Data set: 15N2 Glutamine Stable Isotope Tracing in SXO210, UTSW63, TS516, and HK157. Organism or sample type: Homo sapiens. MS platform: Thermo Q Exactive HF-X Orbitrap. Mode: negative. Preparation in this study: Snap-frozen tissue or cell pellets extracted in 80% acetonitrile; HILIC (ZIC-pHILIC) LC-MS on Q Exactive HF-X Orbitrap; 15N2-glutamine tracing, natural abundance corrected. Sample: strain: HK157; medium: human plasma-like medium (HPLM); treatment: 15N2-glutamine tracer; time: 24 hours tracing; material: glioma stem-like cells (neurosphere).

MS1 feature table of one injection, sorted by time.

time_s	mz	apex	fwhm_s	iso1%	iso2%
66	337.184	1.2e5	9	-	-
66	277.217	1.2e5	10	-	-
66	768.555	1.1e5	15	67	-
66	773.533	1.1e5	10	-	-
66	218.986	1.0e5	6	-	-
66	765.527	8.8e4	8	-	-
66	96.009	8.5e4	88	-	-
66	187.097	8.5e4	11	-	-
66	309.280	8.1e4	8	-	-
66	303.233	7.8e4	13	-	-
66	913.581	7.3e4	11	-	-
66	269.085	6.9e4	5	-	-
66	314.030	6.8e4	7	-	-
66	397.226	6.8e4	10	-	-
66	337.205	6.8e4	16	-	-
66	746.513	6.0e4	10	-	-
66	868.608	5.7e4	8	-	-
67	220.083	6.1e5	10	-	-
67	788.545	6.0e5	16	43	-
67	321.174	5.6e5	8	22	46
67	291.163	4.5e5	5	-	-
67	236.096	4.4e5	7	-	-
67	742.539	4.1e5	10	-	-
67	293.179	4.0e5	10	20	-
67	790.561	4.0e5	14	63	-
67	840.577	3.4e5	14	56	-
67	816.576	2.9e5	9	68	-
67	309.153	2.5e5	10	-	-
67	752.561	2.3e5	9	56	-
67	213.186	2.3e5	13	-	-
67	786.529	2.3e5	15	45	-
67	748.529	2.3e5	14	49	-
67	861.550	2.2e5	13	60	-
67	836.544	2.2e5	13	68	-
67	722.513	2.2e5	10	46	-
67	716.524	2.1e5	15	-	-
67	760.514	2.1e5	16	58	-
67	305.215	2.1e5	10	-	-
67	224.851	2.1e5	7	-	-
67	835.534	1.7e5	14	-	-
